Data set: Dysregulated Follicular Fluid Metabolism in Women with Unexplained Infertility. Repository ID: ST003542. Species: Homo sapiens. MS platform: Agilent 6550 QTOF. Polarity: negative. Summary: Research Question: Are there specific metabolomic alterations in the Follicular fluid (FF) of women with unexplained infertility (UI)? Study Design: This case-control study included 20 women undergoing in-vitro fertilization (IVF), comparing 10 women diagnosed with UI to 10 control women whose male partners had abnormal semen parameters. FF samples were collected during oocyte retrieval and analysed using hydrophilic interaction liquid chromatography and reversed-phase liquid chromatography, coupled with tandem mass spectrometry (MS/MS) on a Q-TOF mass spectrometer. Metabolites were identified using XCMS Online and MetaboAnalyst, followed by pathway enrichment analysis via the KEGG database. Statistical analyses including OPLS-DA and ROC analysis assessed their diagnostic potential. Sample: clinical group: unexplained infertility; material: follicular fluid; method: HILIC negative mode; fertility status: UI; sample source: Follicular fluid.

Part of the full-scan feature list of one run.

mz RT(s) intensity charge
682.0183 294 1.3e3 -
980.0363 294 1.2e3 -
900.0303 294 1.2e3 -
487.1605 294 1.0e3 -
575.0106 294 9.2e2 -
938.0450 296 1.6e3 -
794.5174 296 1.6e3 1
930.0380 296 1.5e3 -
922.0328 296 1.4e3 -
890.0379 296 1.4e3 -
661.0150 296 1.3e3 -
776.0247 296 1.3e3 -
686.0233 296 1.2e3 -
123.8992 296 1.0e3 -
820.5417 296 1.0e3 -
793.5299 296 9.8e2 -
533.0055 296 9.7e2 -
827.5456 296 9.5e2 -
725.0198 298 1.7e3 -
709.0223 298 1.6e3 -
872.0398 298 1.5e3 -
483.3616 298 1.5e3 -
856.0366 298 1.5e3 -
954.0449 298 1.5e3 -
976.0411 298 1.5e3 -
986.0431 298 1.5e3 -
990.0411 298 1.5e3 -
972.0398 298 1.5e3 -
782.0342 298 1.4e3 -
784.0301 298 1.4e3 -
812.0326 298 1.4e3 -
750.0255 298 1.3e3 -
696.0213 298 1.1e3 -
587.0127 298 1.1e3 -
508.5518 298 1.1e3 -
648.0185 298 1.1e3 -
699.0215 301 1.7e3 -
835.0362 301 1.7e3 1
789.0178 301 1.7e3 -
701.0183 301 1.7e3 -
731.0234 301 1.7e3 -
743.0286 301 1.6e3 -
663.0158 301 1.5e3 1
926.0402 301 1.5e3 -
697.0193 301 1.5e3 -
790.0308 301 1.5e3 -
874.0370 301 1.4e3 -
740.0248 301 1.4e3 -
918.0433 301 1.4e3 -
762.0277 301 1.3e3 -
744.0294 301 1.3e3 -
611.0078 301 1.2e3 -
684.0177 301 1.2e3 -
698.0203 301 1.2e3 -
553.0049 301 1.1e3 -
850.5481 301 1.1e3 -
567.0046 301 1.0e3 -
650.0245 301 1.0e3 -
658.0190 301 9.5e2 -
679.0192 303 1.6e3 1
691.0211 303 1.6e3 -
834.0332 303 1.5e3 -
998.0436 303 1.5e3 -
669.0171 303 1.5e3 -
848.0340 303 1.5e3 -
832.0308 303 1.4e3 -
932.0455 303 1.4e3 -
711.0230 303 1.4e3 -
988.0416 303 1.4e3 -
946.0402 303 1.4e3 -
641.0115 303 1.4e3 -
714.0192 303 1.3e3 -
688.0211 303 1.2e3 -
561.0063 303 1.2e3 -
724.0276 303 1.2e3 -
579.0148 303 1.1e3 -
678.0229 303 1.0e3 -
632.0161 303 1.0e3 -
839.0353 304 1.7e3 -
793.0310 304 1.6e3 1
838.0331 304 1.6e3 -
826.0372 304 1.5e3 -
695.0183 304 1.5e3 -
651.0162 304 1.5e3 -
786.0322 304 1.5e3 -
966.0456 304 1.5e3 -
950.0412 304 1.5e3 -
958.0439 304 1.5e3 -
643.0157 304 1.4e3 -
922.0453 304 1.4e3 -
760.0283 304 1.4e3 -
718.0257 304 1.4e3 -
758.0275 304 1.3e3 -
962.0429 304 1.3e3 -
589.0133 304 1.2e3 -
585.0111 304 1.1e3 -
660.0174 304 1.0e3 -
779.0269 307 1.7e3 -
916.0406 307 1.7e3 -
727.0253 307 1.7e3 -
